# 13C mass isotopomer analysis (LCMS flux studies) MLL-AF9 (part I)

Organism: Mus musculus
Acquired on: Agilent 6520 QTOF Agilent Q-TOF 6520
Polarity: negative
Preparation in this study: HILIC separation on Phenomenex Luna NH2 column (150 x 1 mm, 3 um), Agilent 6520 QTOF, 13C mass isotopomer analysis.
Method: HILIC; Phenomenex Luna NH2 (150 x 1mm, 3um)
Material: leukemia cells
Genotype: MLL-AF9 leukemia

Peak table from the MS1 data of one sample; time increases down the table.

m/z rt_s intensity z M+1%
477.261 1605 1.4e3 - -
620.296 1605 1.3e3 - -
489.273 1606 3.7e3 1 27
699.345 1606 1.9e3 - -
329.090 1606 1.5e3 - -
663.343 1608 3.1e3 - -
502.255 1608 2.3e3 - -
455.132 1609 3.7e3 1 39
1032.367 1609 2.7e3 1 44
515.675 1609 2.2e3 - -
363.052 1609 2.2e3 - -
679.221 1609 2.1e3 - -
499.278 1609 2.1e3 - -
460.230 1609 1.9e3 - -
349.078 1609 1.5e3 - -
227.201 1610 4.8e3 - -
503.272 1610 4.1e3 - -
393.030 1610 3.0e3 1 37
446.021 1610 2.0e3 - -
562.122 1610 1.9e3 - -
544.965 1610 1.4e3 - -
265.147 1611 4.5e3 - -
513.290 1611 3.4e3 - -
267.170 1611 2.1e3 - -
429.006 1611 1.6e3 - -
461.258 1611 1.3e3 - -
729.354 1611 1.3e3 - -
297.152 1612 5.8e3 1 16
501.265 1612 3.7e3 - -
353.013 1612 3.4e3 1 34
545.289 1612 1.7e3 - -
666.325 1612 1.4e3 - -
365.090 1612 1.4e3 - -
513.294 1613 3.4e3 - -
488.271 1613 2.3e3 - -
303.146 1613 2.0e3 - -
253.216 1613 1.8e3 - -
365.100 1613 1.4e3 - -
363.060 1613 1.3e3 - -
239.059 1614 5.0e3 1 26
241.215 1614 3.5e3 - -
529.287 1614 3.1e3 1 41
279.233 1614 2.0e3 - -
401.195 1614 1.9e3 - -
473.257 1614 1.3e3 - -
223.028 1615 5.5e3 1 18
312.170 1615 3.8e3 - -
486.249 1615 2.7e3 - -
119.033 1615 1.7e3 - -
517.268 1616 2.7e3 - -
417.184 1616 1.6e3 - -
543.289 1616 1.6e3 - -
805.982 1616 1.4e3 - -
458.222 1617 2.0e3 - -
514.288 1617 1.6e3 - -
644.959 1617 1.4e3 - -
431.177 1618 1.4e3 - -
372.135 1618 1.3e3 - -
293.177 1619 3.7e3 - -
306.075 1619 2.8e3 - -
445.227 1619 1.9e3 - -
516.277 1619 1.8e3 - -
330.081 1619 1.3e3 - -
281.247 1620 5.9e3 1 19
249.159 1620 5.2e3 - -
425.059 1620 3.6e3 - -
331.105 1620 2.3e3 - -
329.091 1620 1.7e3 - -
415.176 1620 1.7e3 - -
471.259 1620 1.4e3 - -
329.922 1620 1.3e3 - -
390.128 1620 1.2e3 - -
271.156 1621 4.0e3 - -
260.917 1621 2.8e3 - -
288.093 1621 2.6e3 - -
488.264 1621 2.2e3 - -
474.231 1621 1.8e3 - -
328.169 1621 1.6e3 - -
427.051 1621 1.5e3 - -
331.918 1621 1.3e3 - -
449.035 1622 2.1e3 - -
694.954 1622 1.7e3 - -
347.105 1623 4.9e3 1 26
274.051 1623 2.2e3 - -
358.155 1623 1.7e3 - -
497.285 1623 1.6e3 - -
299.080 1623 1.4e3 - -
401.193 1623 1.3e3 - -
397.009 1623 1.3e3 - -
269.247 1624 3.3e3 - -
650.141 1624 3.2e3 1 41
388.131 1624 2.2e3 - -
307.194 1624 2.1e3 - -
477.060 1624 1.6e3 - -
421.075 1625 1.5e3 - -
397.082 1626 3.9e3 - -
525.114 1627 2.4e3 - -
469.126 1627 1.7e3 - -
420.085 1628 1.8e3 - -
513.069 1629 3.1e3 1 40
587.106 1629 3.0e3 1 48
913.485 1629 1.4e3 - -
119.030 1629 1.3e3 - -
347.089 1630 5.3e3 - -
349.086 1630 2.5e3 - -
134.893 1630 1.9e3 - -
486.246 1630 1.8e3 - -
559.176 1630 1.7e3 - -
371.092 1630 1.4e3 - -
473.244 1630 1.3e3 - -
483.134 1631 3.5e3 - -
289.062 1631 1.8e3 - -
649.206 1632 2.2e3 - -
599.096 1632 2.1e3 - -
387.062 1633 5.2e3 - -
456.234 1633 1.4e3 - -
388.060 1633 1.4e3 - -
959.247 1633 1.2e3 - -
569.096 1634 2.3e3 - -
937.479 1634 1.3e3 1 55
537.037 1636 2.3e3 - -
484.136 1636 1.6e3 - -
999.518 1637 5.3e3 2 115
482.250 1637 4.7e3 2 56
941.513 1637 4.1e3 1 53
967.522 1637 2.4e3 1 38
343.086 1638 2.8e3 - -
623.088 1638 1.5e3 - -
943.527 1639 2.4e3 - -
493.104 1639 1.7e3 - -
362.115 1639 1.6e3 - -
543.265 1639 1.3e3 - -
978.515 1640 5.9e3 2 110
470.253 1640 5.1e3 - -
986.511 1640 1.5e3 1 87
664.324 1640 1.3e3 - -
957.508 1641 4.7e3 1 77
525.132 1641 4.1e3 1 42
119.034 1641 2.1e3 - -
371.085 1641 1.4e3 - -
589.160 1641 1.3e3 - -
958.250 1642 2.7e3 - -
915.499 1643 3.3e3 1 52
834.522 1643 1.5e3 - -
944.528 1643 1.4e3 - -
489.274 1643 1.4e3 - -
987.014 1643 1.4e3 - -
793.311 1643 1.4e3 - -
256.235 1643 1.4e3 - -
1017.217 1643 1.3e3 1 78
958.004 1644 5.7e3 2 64
966.517 1644 4.0e3 - -
897.283 1644 3.8e3 1 73
471.257 1644 2.9e3 - -
470.752 1644 1.7e3 - -
600.101 1644 1.5e3 - -
1140.580 1644 1.2e3 - -
311.113 1645 5.5e3 1 26
819.304 1645 4.8e3 1 65
451.160 1645 4.4e3 1 43
457.245 1645 2.7e3 - -
957.249 1645 2.5e3 - -
795.308 1645 1.3e3 - -
837.541 1646 2.0e3 - -
966.006 1646 1.4e3 - -
249.974 1646 1.3e3 - -
481.159 1647 2.0e3 - -
608.056 1650 2.1e3 - -
176.043 1650 1.3e3 - -
405.032 1651 1.4e3 - -
232.923 1652 2.1e3 - -
621.438 1652 1.5e3 - -
486.252 1652 1.3e3 - -
599.108 1653 4.9e3 1 53
734.494 1653 3.8e3 - -
609.054 1653 2.8e3 - -
257.923 1653 2.6e3 - -
136.935 1653 1.8e3 - -
208.934 1653 1.7e3 - -
620.130 1653 1.6e3 - -
260.916 1653 1.5e3 - -
276.932 1653 1.4e3 - -
419.083 1654 4.2e3 1 43
330.918 1654 2.8e3 - -
623.100 1654 2.7e3 1 45
457.743 1654 1.7e3 - -
331.106 1654 1.4e3 - -
458.228 1654 1.3e3 - -
619.432 1655 5.8e3 - -
617.119 1655 3.8e3 1 52
621.114 1655 3.1e3 1 65
330.078 1655 1.7e3 - -
847.604 1655 1.5e3 - -
401.194 1655 1.3e3 - -
713.061 1656 4.1e3 1 54
345.082 1656 3.8e3 - -
619.127 1656 2.8e3 - -
423.090 1656 2.0e3 - -
388.129 1656 1.7e3 - -
702.509 1656 1.5e3 - -
332.915 1656 1.3e3 - -
645.447 1657 5.9e3 1 43
607.055 1657 3.8e3 - -
763.524 1657 2.3e3 - -
259.922 1657 1.7e3 - -
752.456 1657 1.6e3 - -
329.088 1657 1.6e3 - -
610.056 1657 1.3e3 - -
289.058 1658 2.3e3 - -
620.435 1658 2.2e3 - -
1001.529 1658 2.1e3 - -
735.497 1658 1.9e3 - -
525.112 1658 1.6e3 - -
489.269 1658 1.4e3 - -
261.055 1658 1.4e3 - -
797.548 1658 1.3e3 - -
211.077 1659 3.1e3 - -
872.573 1659 2.0e3 - -
473.092 1659 1.8e3 - -
446.228 1659 1.5e3 - -
862.549 1659 1.3e3 - -
698.470 1659 1.3e3 - -
347.085 1659 1.3e3 - -
271.156 1661 3.1e3 - -
329.092 1661 1.6e3 - -
119.031 1661 1.4e3 - -
805.986 1662 3.9e3 - -
1001.027 1662 3.2e3 1 30
157.122 1662 3.0e3 - -
524.104 1662 1.6e3 - -
672.135 1662 1.3e3 - -
835.522 1662 1.3e3 - -
649.138 1662 1.2e3 - -
613.157 1663 5.2e3 1 51
980.523 1664 1.7e3 - -
821.556 1664 1.7e3 - -
503.267 1664 1.3e3 - -
836.541 1665 5.4e3 - -
543.123 1665 2.7e3 - -
582.516 1665 1.9e3 - -
482.173 1665 1.8e3 - -
711.214 1665 1.8e3 - -
695.461 1665 1.7e3 1 60
850.556 1665 1.6e3 1 49
545.119 1665 1.5e3 - -
814.538 1665 1.5e3 - -
249.159 1665 1.4e3 - -
621.122 1665 1.3e3 - -
483.255 1666 2.0e3 - -
171.137 1666 1.6e3 - -
633.480 1666 1.5e3 - -
331.099 1666 1.4e3 - -
853.131 1666 1.4e3 1 63
742.174 1666 1.3e3 - -
959.011 1668 1.8e3 - -
818.577 1669 1.7e3 - -
873.581 1669 1.3e3 - -
792.169 1669 1.3e3 - -
585.105 1670 1.4e3 - -
763.171 1672 2.4e3 1 67
780.539 1672 1.4e3 - -
329.088 1672 1.4e3 - -
306.076 1672 1.3e3 - -
848.559 1673 2.1e3 - -
779.547 1673 1.6e3 - -
871.568 1674 3.5e3 - -
730.112 1675 3.6e3 1 60
739.509 1675 2.7e3 - -
370.243 1675 2.7e3 - -
400.052 1675 2.2e3 - -
437.265 1675 2.0e3 - -
673.123 1675 1.8e3 1 56
419.253 1675 1.4e3 - -
531.093 1675 1.4e3 - -
393.279 1675 1.3e3 - -
581.087 1676 4.5e3 - -
751.456 1676 4.2e3 1 50
543.134 1677 3.8e3 - -
789.078 1678 2.7e3 1 53
862.564 1678 1.8e3 - -
654.106 1678 1.3e3 - -
261.056 1678 1.3e3 - -
741.168 1679 5.4e3 - -
749.442 1679 2.2e3 - -
779.540 1679 1.6e3 - -
271.096 1679 1.5e3 - -
743.164 1680 3.5e3 1 48
849.559 1680 2.6e3 - -
289.060 1680 2.2e3 - -
853.137 1680 1.6e3 - -
541.162 1681 4.4e3 1 46
846.491 1681 3.4e3 - -
860.461 1681 2.4e3 - -
463.278 1681 2.2e3 - -
529.077 1681 2.2e3 1 40
808.516 1681 1.5e3 - -
312.171 1681 1.5e3 - -
915.499 1681 1.3e3 - -
580.115 1682 4.8e3 - -
742.169 1682 3.1e3 - -
271.154 1682 2.3e3 - -
543.137 1683 5.0e3 1 55
525.100 1683 2.5e3 - -
297.152 1683 2.3e3 - -
848.586 1683 1.9e3 - -
581.097 1684 4.1e3 - -
847.572 1684 3.1e3 - -
545.126 1684 3.0e3 1 48
837.120 1684 1.5e3 - -
719.172 1685 5.0e3 1 60
844.492 1685 4.7e3 - -
790.543 1685 2.3e3 - -
365.264 1685 1.5e3 - -
795.179 1685 1.2e3 - -
737.176 1686 6.1e3 1 59
793.178 1686 2.9e3 - -
726.448 1686 2.8e3 - -
392.290 1686 2.0e3 - -
540.144 1686 1.9e3 - -
471.257 1686 1.6e3 - -
791.172 1687 2.8e3 - -
836.119 1687 2.5e3 - -
862.566 1687 1.9e3 - -
777.490 1687 1.5e3 - -
852.147 1687 1.4e3 - -
753.475 1687 1.3e3 - -
802.577 1688 1.9e3 - -
119.035 1689 3.1e3 - -
997.016 1689 2.5e3 - -
845.493 1689 2.4e3 - -
885.547 1689 2.4e3 1 58
821.567 1689 1.5e3 - -
851.142 1691 2.6e3 - -
825.546 1692 4.1e3 - -
847.584 1692 3.4e3 - -
580.088 1692 3.2e3 - -
400.052 1692 2.2e3 - -
359.117 1692 1.4e3 - -
833.469 1692 1.3e3 - -
593.157 1693 5.0e3 1 36
249.158 1693 1.3e3 - -
326.031 1694 2.1e3 - -
698.488 1694 1.9e3 - -
779.545 1694 1.7e3 - -
762.554 1694 1.4e3 - -
794.183 1696 2.0e3 - -
208.935 1696 1.5e3 - -
733.215 1697 5.7e3 1 59
752.456 1697 1.3e3 - -
848.598 1698 2.0e3 - -
826.551 1698 1.5e3 - -
820.564 1699 2.3e3 - -
832.968 1699 1.4e3 - -
915.565 1700 1.4e3 - -
583.198 1702 1.6e3 - -
171.137 1703 1.5e3 - -
739.180 1704 4.4e3 1 63
822.569 1704 1.8e3 - -
249.974 1704 1.6e3 - -
463.141 1705 4.1e3 1 40
662.223 1705 2.8e3 - -
849.594 1705 1.7e3 - -
738.506 1706 5.1e3 - -
345.084 1706 3.0e3 - -
616.470 1706 1.4e3 - -
595.125 1706 1.4e3 - -
815.189 1707 1.5e3 1 73
613.158 1708 1.4e3 - -
795.188 1708 1.4e3 - -
329.088 1709 1.4e3 - -
850.172 1710 5.7e3 1 62
466.130 1710 3.8e3 - -
821.578 1710 1.6e3 - -
501.261 1710 1.2e3 - -
907.138 1711 4.6e3 1 72
688.494 1711 2.9e3 - -
781.539 1711 1.3e3 - -
752.460 1711 1.2e3 - -
847.615 1712 3.5e3 - -
697.471 1712 3.3e3 - -
802.570 1712 3.2e3 1 49
862.597 1712 2.5e3 - -
543.102 1712 1.4e3 - -
774.537 1713 6.0e3 1 61
764.531 1713 4.6e3 - -
582.077 1713 1.8e3 - -
864.220 1713 1.5e3 - -
852.171 1713 1.5e3 - -
525.139 1713 1.3e3 - -
370.242 1714 4.8e3 - -
388.130 1714 1.5e3 - -
801.134 1714 1.5e3 - -
909.139 1715 4.2e3 1 54
580.079 1715 3.3e3 - -
345.088 1715 3.1e3 - -
567.212 1715 2.0e3 - -
328.034 1715 1.5e3 - -
306.074 1715 1.4e3 - -
493.235 1715 1.4e3 - -
649.135 1716 6.1e3 - -
